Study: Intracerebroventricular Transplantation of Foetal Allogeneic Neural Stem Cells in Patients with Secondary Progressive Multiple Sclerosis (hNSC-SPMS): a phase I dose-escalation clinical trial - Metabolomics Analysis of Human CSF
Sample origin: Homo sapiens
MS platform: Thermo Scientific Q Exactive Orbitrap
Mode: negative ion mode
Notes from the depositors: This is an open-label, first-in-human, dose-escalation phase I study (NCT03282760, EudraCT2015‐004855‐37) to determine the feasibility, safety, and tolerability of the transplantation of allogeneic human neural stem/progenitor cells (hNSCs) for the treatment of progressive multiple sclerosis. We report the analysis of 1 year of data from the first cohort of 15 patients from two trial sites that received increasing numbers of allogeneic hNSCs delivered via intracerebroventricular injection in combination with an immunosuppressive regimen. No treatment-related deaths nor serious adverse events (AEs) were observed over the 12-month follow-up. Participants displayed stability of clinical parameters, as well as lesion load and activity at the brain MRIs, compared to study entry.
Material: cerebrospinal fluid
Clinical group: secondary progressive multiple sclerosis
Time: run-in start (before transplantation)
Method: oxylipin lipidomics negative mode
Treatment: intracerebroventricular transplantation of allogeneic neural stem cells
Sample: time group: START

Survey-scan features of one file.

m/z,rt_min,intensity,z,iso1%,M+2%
692.5275,0.68,2.6e5,-,-,-
672.5144,0.68,2.5e5,-,-,-
622.5663,0.68,2.5e5,-,-,-
707.4851,0.68,2.5e5,-,-,-
596.5823,0.68,2.4e5,-,-,-
629.5329,0.68,2.4e5,-,-,-
472.6731,0.68,2.3e5,-,-,-
712.4997,0.68,2.3e5,-,-,-
708.4821,0.68,2.2e5,-,-,-
226.8158,0.68,2.2e5,-,-,-
657.5137,0.68,2.2e5,-,-,-
340.7366,0.68,2.1e5,-,-,-
706.4846,0.68,2.1e5,-,-,-
346.7276,0.68,2.0e5,-,-,-
380.8905,0.68,2.0e5,-,-,-
597.5804,0.68,1.9e5,-,-,-
642.5560,0.68,1.8e5,-,-,-
600.5974,0.68,1.8e5,-,-,-
659.5556,0.68,1.8e5,-,-,-
698.4744,0.68,1.6e5,-,-,-
626.7348,0.68,1.5e5,-,-,-
224.8188,0.68,1.5e5,-,-,-
705.4879,0.68,1.5e5,-,-,-
704.5103,0.68,1.4e5,-,-,-
582.5998,0.68,1.3e5,-,-,-
636.5666,0.68,1.3e5,-,-,-
565.6055,0.68,1.2e5,-,-,-
244.8092,0.68,1.1e5,-,-,-
627.5357,0.68,2.7e5,-,-,-
404.6865,0.68,2.6e5,-,-,-
110.9247,0.68,2.3e5,-,-,-
108.9006,0.68,2.2e5,-,-,-
628.5373,0.68,2.1e5,-,-,-
624.7366,0.68,2.0e5,-,-,-
398.6949,0.68,1.8e5,-,-,-
198.9593,0.68,1.8e5,-,-,-
392.7065,0.68,1.6e5,-,-,-
524.5979,0.68,1.2e5,-,-,-
588.5716,0.69,2.9e5,-,-,-
582.5564,0.69,2.6e5,-,-,-
141.9177,0.69,2.4e5,-,-,-
269.2614,0.69,2.2e5,-,-,-
739.4574,0.69,2.1e5,-,-,-
215.3615,0.69,2.0e5,-,-,-
306.7624,0.69,2.0e5,-,-,-
626.5599,0.69,1.7e5,-,-,-
412.7180,0.69,1.7e5,-,-,-
168.0235,0.69,1.6e5,-,-,-
524.6407,0.69,1.4e5,-,-,-
456.6543,0.69,3.2e5,-,-,-
139.9206,0.69,3.0e5,-,-,-
692.4823,0.69,3.0e5,-,-,-
320.9347,0.69,3.0e5,-,-,-
187.0371,0.69,2.7e5,-,-,-
656.5146,0.69,2.4e5,-,-,-
675.5105,0.69,2.3e5,-,-,-
518.6523,0.69,2.3e5,-,-,-
110.8976,0.69,1.7e5,-,-,-
763.4467,0.69,1.7e5,-,-,-
597.5574,0.69,1.6e5,-,-,-
590.5890,0.69,1.5e5,-,-,-
719.1497,0.69,1.2e5,-,-,-
766.4409,0.70,3.0e5,1,61,-
592.5660,0.70,2.9e5,-,-,-
632.5287,0.70,2.7e5,-,-,-
408.8593,0.70,2.6e5,-,-,-
436.7759,0.70,2.3e5,-,-,-
503.6312,0.70,2.2e5,-,-,-
115.0023,0.70,2.0e5,-,-,-
112.9218,0.70,1.9e5,-,-,-
630.5331,0.70,1.8e5,-,-,-
423.0740,0.70,1.7e5,-,-,-
702.5114,0.70,1.7e5,-,-,-
394.8295,0.70,1.5e5,-,-,-
742.4532,0.70,1.4e5,-,-,-
336.8348,0.70,1.3e5,-,-,-
318.8432,0.70,1.3e5,-,-,-
248.9782,0.70,3.2e5,-,-,-
222.9988,0.70,3.1e5,-,-,-
612.6495,0.70,3.0e5,-,-,-
144.9662,0.70,2.9e5,-,-,-
350.9009,0.70,2.7e5,-,-,-
558.6841,0.70,2.6e5,-,-,-
674.6007,0.70,2.6e5,-,-,-
508.7576,0.70,2.4e5,-,-,-
492.8135,0.70,2.4e5,-,-,-
144.9537,0.70,2.2e5,-,-,-
237.0018,0.70,2.2e5,-,-,-
690.4855,0.70,2.1e5,-,-,-
196.9621,0.70,2.1e5,-,-,-
584.7327,0.70,2.1e5,-,-,-
272.9915,0.70,2.0e5,-,-,-
266.8943,0.70,2.0e5,-,-,-
194.9724,0.70,1.9e5,-,-,-
752.4381,0.70,1.8e5,-,-,-
334.8736,0.70,1.7e5,-,-,-
468.8154,0.70,1.7e5,-,-,-
316.7911,0.70,1.7e5,-,-,-
644.6884,0.70,1.7e5,-,-,-
232.9832,0.70,1.7e5,-,-,-
526.7739,0.70,1.6e5,-,-,-
466.8183,0.70,1.5e5,-,-,-
136.0320,0.70,1.5e5,-,-,-
642.6903,0.70,1.4e5,-,-,-
658.5113,0.70,1.4e5,-,-,-
368.8612,0.70,1.4e5,-,-,-
285.0730,0.70,1.2e5,-,-,-
500.7257,0.71,2.7e5,-,-,-
336.8714,0.71,2.6e5,-,-,-
564.7193,0.71,2.6e5,-,-,-
616.6428,0.71,2.5e5,-,-,-
672.6043,0.71,2.4e5,-,-,-
593.5649,0.71,2.3e5,-,-,-
494.7346,0.71,2.3e5,-,-,-
129.8917,0.71,2.3e5,-,-,-
247.0438,0.71,2.2e5,-,-,-
145.0131,0.71,2.0e5,-,-,-
388.8744,0.71,1.9e5,-,-,-
382.1003,0.71,1.8e5,-,-,-
732.5591,0.71,1.8e5,-,-,-
730.5632,0.71,1.8e5,-,-,-
162.9770,0.71,1.6e5,-,-,-
561.5898,0.71,1.6e5,-,-,-
218.9568,0.71,1.6e5,-,-,-
105.0180,0.71,1.6e5,-,-,-
224.9794,0.71,1.6e5,-,-,-
478.7077,0.71,1.5e5,-,-,-
682.6338,0.71,1.3e5,-,-,-
132.0555,0.71,1.1e5,-,-,-
506.7605,0.71,2.7e5,-,-,-
448.8020,0.71,2.3e5,-,-,-
624.6750,0.71,2.3e5,-,-,-
279.0391,0.71,2.1e5,-,-,-
410.8565,0.71,2.1e5,-,-,-
241.0118,0.71,2.1e5,-,-,-
205.0349,0.71,1.7e5,-,-,-
504.7637,0.71,1.7e5,-,-,-
303.0832,0.71,1.6e5,-,-,-
568.7106,0.71,1.5e5,-,-,-
446.8050,0.71,1.5e5,-,-,-
338.8685,0.71,1.4e5,-,-,-
267.0732,0.71,1.2e5,-,-,-
149.0445,0.72,2.4e5,-,-,-
566.7163,0.72,2.0e5,-,-,-
334.8835,0.72,1.8e5,-,-,-
516.7896,0.72,1.6e5,-,-,-
208.9850,0.72,1.6e5,-,-,-
163.0239,0.72,1.5e5,-,-,-
257.0756,0.72,1.4e5,-,-,-
450.8001,0.72,1.3e5,-,-,-
352.8981,0.72,1.2e5,-,-,-
344.9031,0.72,1.2e5,-,-,-
534.7158,0.72,2.7e5,-,-,-
151.0601,0.72,2.4e5,-,-,-
650.6336,0.72,2.3e5,-,-,-
120.0554,0.72,2.0e5,-,-,-
416.8016,0.72,1.8e5,-,-,-
340.9166,0.72,1.7e5,-,-,-
708.5927,0.72,1.5e5,-,-,-
400.8718,0.72,1.4e5,-,-,-
358.8432,0.72,1.4e5,-,-,-
498.8047,0.72,1.3e5,-,-,-
476.7570,0.72,1.3e5,-,-,-
398.8749,0.72,1.2e5,-,-,-
232.8967,0.72,1.1e5,-,-,-
592.6747,0.73,3.2e5,-,-,-
528.7249,0.73,3.2e5,-,-,-
131.0336,0.73,3.2e5,-,-,-
238.9314,0.73,3.2e5,-,-,-
646.6397,0.73,3.0e5,-,-,-
540.7511,0.73,2.8e5,-,-,-
598.7097,0.73,2.7e5,-,-,-
600.7069,0.73,2.3e5,-,-,-
482.7922,0.73,2.2e5,-,-,-
706.5964,0.73,2.1e5,-,-,-
480.7954,0.73,2.0e5,-,-,-
151.0251,0.73,1.9e5,-,-,-
542.7484,0.73,1.8e5,-,-,-
656.6681,0.73,1.7e5,-,-,-
148.0505,0.73,1.6e5,-,-,-
422.8364,0.73,1.4e5,-,-,-
395.0961,0.73,1.2e5,-,-,-
195.0504,0.73,2.8e5,-,-,-
150.0662,0.73,2.3e5,-,-,-
214.7022,0.73,1.7e5,-,-,-
364.8777,0.73,1.5e5,-,-,-
538.6637,0.73,1.4e5,-,-,-
134.0348,0.73,1.3e5,-,-,-
424.8341,0.73,1.3e5,-,-,-
306.9193,0.73,1.2e5,-,-,-
130.0399,0.74,2.5e5,-,-,-
207.0505,0.74,2.3e5,-,-,-
136.0505,0.74,1.1e5,-,-,-
264.8671,0.74,1.0e5,-,-,-
100.9322,0.74,9.3e4,-,-,-
185.0215,0.74,8.3e4,-,-,-
218.0513,0.74,8.2e4,-,-,-
199.0185,0.74,2.0e5,-,-,-
130.9430,0.74,9.8e4,-,-,-
201.0341,0.74,9.8e4,-,-,-
112.9219,0.75,8.3e4,-,-,-
196.9621,0.75,7.3e4,-,-,-
254.8983,0.76,6.6e4,-,-,-
316.7911,0.76,6.2e4,-,-,-
238.9844,0.76,3.1e5,-,-,-
240.9816,0.76,2.3e5,-,-,-
252.9013,0.76,9.1e4,-,-,-
185.9807,0.76,9.0e4,-,-,-
281.0361,0.76,6.5e4,-,-,-
564.7808,0.76,5.8e4,-,-,-
154.8975,0.77,1.5e5,-,-,-
248.8035,0.77,1.4e5,-,-,-
243.9311,0.77,8.6e4,-,-,-
156.8944,0.77,1.3e5,-,-,-
115.9194,0.77,1.2e5,-,-,-
203.0075,0.77,4.8e4,-,-,-
230.9495,0.77,3.9e4,-,-,-
171.9458,0.77,3.7e4,-,-,-
355.8926,0.78,9.9e4,-,-,-
302.7681,0.78,8.0e4,-,-,-
480.6382,0.78,6.7e4,-,-,-
566.7788,0.78,5.7e4,-,-,-
478.6413,0.78,4.5e4,-,-,-
188.8471,0.78,4.4e4,-,-,-
598.5544,0.78,4.0e4,-,-,-
170.8324,0.78,3.0e5,-,-,-
136.8905,0.78,3.0e5,-,-,-
339.8977,0.78,2.8e5,-,-,-
341.8947,0.78,2.6e5,-,-,-
304.7652,0.78,1.9e5,-,-,-
134.8824,0.78,1.7e5,-,-,-
232.9882,0.78,1.5e5,-,-,-
168.8354,0.78,1.5e5,-,-,-
267.9444,0.78,1.3e5,-,-,-
172.8293,0.78,1.3e5,-,-,-
244.8093,0.78,1.1e5,-,-,-
343.8918,0.78,9.0e4,-,-,-
322.7399,0.78,8.5e4,-,-,-
308.7594,0.78,7.9e4,-,-,-
307.9151,0.78,7.9e4,-,-,-
556.5711,0.78,7.6e4,-,-,-
159.8442,0.78,6.9e4,-,-,-
438.6568,0.78,6.7e4,-,-,-
614.5299,0.78,6.0e4,-,-,-
227.9994,0.78,6.0e4,-,-,-
422.6795,0.78,6.0e4,-,-,-
612.5328,0.78,6.0e4,-,-,-
174.8602,0.78,6.0e4,-,-,-
174.8282,0.78,5.8e4,-,-,-
228.9524,0.78,5.8e4,-,-,-
538.5969,0.78,5.5e4,-,-,-
540.5942,0.78,5.4e4,-,-,-
552.5771,0.78,5.4e4,-,-,-
318.7458,0.78,5.1e4,-,-,-
424.6769,0.78,4.3e4,-,-,-
366.7177,0.78,4.2e4,-,-,-
380.6983,0.78,4.2e4,-,-,-
616.5270,0.78,3.6e4,-,-,-
153.8676,0.79,2.8e5,-,-,-
255.8222,0.79,2.5e5,-,-,-
262.7841,0.79,2.5e5,-,-,-
167.8334,0.79,2.2e5,-,-,-
257.8192,0.79,2.0e5,-,-,-
155.8646,0.79,1.9e5,-,-,-
148.8628,0.79,1.7e5,-,-,-
306.7624,0.79,1.6e5,-,-,-
166.8346,0.79,1.4e5,-,-,-
161.8415,0.79,1.2e5,-,-,-
320.7428,0.79,9.8e4,-,-,-
259.0227,0.79,8.7e4,-,-,-
135.8937,0.79,8.5e4,-,-,-
180.8588,0.79,7.6e4,-,-,-
259.8163,0.79,7.5e4,-,-,-
177.8591,0.79,7.3e4,-,-,-
554.5740,0.79,7.1e4,-,-,-
362.7239,0.79,6.6e4,-,-,-
498.6124,0.79,5.5e4,-,-,-
178.8581,0.79,5.3e4,-,-,-
250.8007,0.79,5.3e4,-,-,-
440.6547,0.79,4.9e4,-,-,-
420.6824,0.79,4.8e4,-,-,-
204.8248,0.79,4.4e4,-,-,-
482.6357,0.79,4.1e4,-,-,-
352.7738,0.79,3.9e4,-,-,-
202.8277,0.79,3.8e4,-,-,-
346.7278,0.79,3.8e4,-,-,-
182.8609,0.79,3.5e4,-,-,-
646.6865,0.79,3.4e4,-,-,-
255.8399,0.80,2.5e5,-,-,-
253.8429,0.80,2.4e5,-,-,-
154.0612,0.80,2.4e5,-,-,-
264.7812,0.80,1.7e5,-,-,-
260.7871,0.80,1.6e5,-,-,-
219.8451,0.80,1.0e5,-,-,-
257.8369,0.80,9.7e4,-,-,-
219.8626,0.80,8.3e4,-,-,-
168.8314,0.80,7.7e4,-,-,-
212.0203,0.80,7.4e4,-,-,-
436.6599,0.80,5.9e4,-,-,-
404.6867,0.80,5.7e4,-,-,-
266.7787,0.80,5.2e4,-,-,-
378.7014,0.80,4.8e4,-,-,-
494.6180,0.80,4.6e4,-,-,-
398.6951,0.80,4.6e4,-,-,-
702.6473,0.80,4.5e4,-,-,-
308.9058,0.80,4.0e4,-,-,-
224.9957,0.80,3.6e4,-,-,-
585.6641,0.80,3.4e4,-,-,-
308.0989,0.80,3.1e5,-,-,-
250.9544,0.80,1.7e5,-,-,-
217.8657,0.80,1.6e5,-,-,-
584.7326,0.80,8.5e4,-,-,-
297.9186,0.80,7.7e4,-,-,-
251.8635,0.80,7.5e4,-,-,-
364.7208,0.80,6.9e4,-,-,-
586.7298,0.80,6.6e4,-,-,-
172.8416,0.80,6.6e4,-,-,-
292.8276,0.80,6.4e4,-,-,-
252.9514,0.80,6.3e4,-,-,-
525.7082,0.80,6.0e4,-,-,-
496.6153,0.80,5.9e4,-,-,-
146.0448,0.80,5.4e4,-,-,-
340.7365,0.80,5.3e4,-,-,-
174.8386,0.80,5.1e4,-,-,-
719.1496,0.80,4.9e4,-,-,-
583.6672,0.80,4.6e4,-,-,-
350.7862,0.80,4.5e4,-,-,-
330.8014,0.80,4.5e4,-,-,-
366.8642,0.80,4.2e4,-,-,-
465.7527,0.80,4.2e4,-,-,-
760.6062,0.80,3.7e4,-,-,-
340.7119,0.80,2.9e4,-,-,-
158.8458,0.81,1.9e5,-,-,-
198.0983,0.81,1.2e5,-,-,-
277.9127,0.81,8.9e4,-,-,-
290.0883,0.81,7.8e4,-,-,-
174.8864,0.81,7.8e4,-,-,-
195.5235,0.81,6.6e4,-,-,-
528.7708,0.81,6.3e4,-,-,-
319.8786,0.81,5.6e4,-,-,-
524.7771,0.81,5.3e4,-,-,-
582.7353,0.81,5.1e4,-,-,-
470.8120,0.81,4.6e4,-,-,-
467.7497,0.81,4.2e4,-,-,-
527.7053,0.81,4.0e4,-,-,-
241.7932,0.81,3.9e4,-,-,-
477.7631,0.81,3.6e4,-,-,-
199.1335,0.81,3.3e4,-,-,-
419.8042,0.81,3.1e4,-,-,-
275.9575,0.81,1.3e5,-,-,-
147.9372,0.81,1.3e5,-,-,-
171.0057,0.81,1.1e5,-,-,-
395.8252,0.81,8.2e4,-,-,-
197.5182,0.81,7.3e4,-,-,-
253.8606,0.81,6.9e4,-,-,-
154.9179,0.81,5.2e4,-,-,-
352.7832,0.81,5.0e4,-,-,-
156.9664,0.81,4.3e4,-,-,-
149.9343,0.81,4.1e4,-,-,-
142.8748,0.81,3.4e4,-,-,-
214.8836,0.81,2.7e4,-,-,-
177.8440,0.82,2.9e5,-,-,-
351.8615,0.82,1.9e5,-,-,-
353.8584,0.82,1.7e5,-,-,-
237.9151,0.82,1.1e5,-,-,-
317.8559,0.82,8.3e4,-,-,-
397.8221,0.82,7.2e4,-,-,-
453.7842,0.82,6.8e4,-,-,-
114.9328,0.82,6.6e4,-,-,-
294.8246,0.82,6.3e4,-,-,-
234.8689,0.82,6.2e4,-,-,-
355.8556,0.82,5.3e4,-,-,-
224.0316,0.82,5.0e4,-,-,-
236.8657,0.82,4.7e4,-,-,-
366.0573,0.82,4.5e4,-,-,-
313.8893,0.82,4.4e4,-,-,-
143.8641,0.82,3.6e4,-,-,-
295.8737,0.82,2.7e4,-,-,-
186.9774,0.82,2.4e4,-,-,-
179.8411,0.82,2.8e5,-,-,-
315.8588,0.82,1.5e5,-,-,-
182.9066,0.82,8.6e4,-,-,-
337.8668,0.82,7.6e4,-,-,-
455.7812,0.82,6.8e4,-,-,-
373.8176,0.82,6.4e4,-,-,-
184.9036,0.82,6.2e4,-,-,-
293.8772,0.82,4.2e4,-,-,-
226.8160,0.82,4.0e4,-,-,-
259.8950,0.82,3.8e4,-,-,-
191.9276,0.82,3.6e4,-,-,-
417.8074,0.82,3.6e4,-,-,-
535.7216,0.82,2.8e4,-,-,-
207.8363,0.83,3.2e5,-,-,-
209.8334,0.83,1.1e5,-,-,-
140.0108,0.83,6.2e4,-,-,-
141.8670,0.83,6.2e4,-,-,-
375.8144,0.83,5.7e4,-,-,-
165.8429,0.83,4.9e4,-,-,-
169.8332,0.83,4.2e4,-,-,-
339.8636,0.83,4.1e4,-,-,-
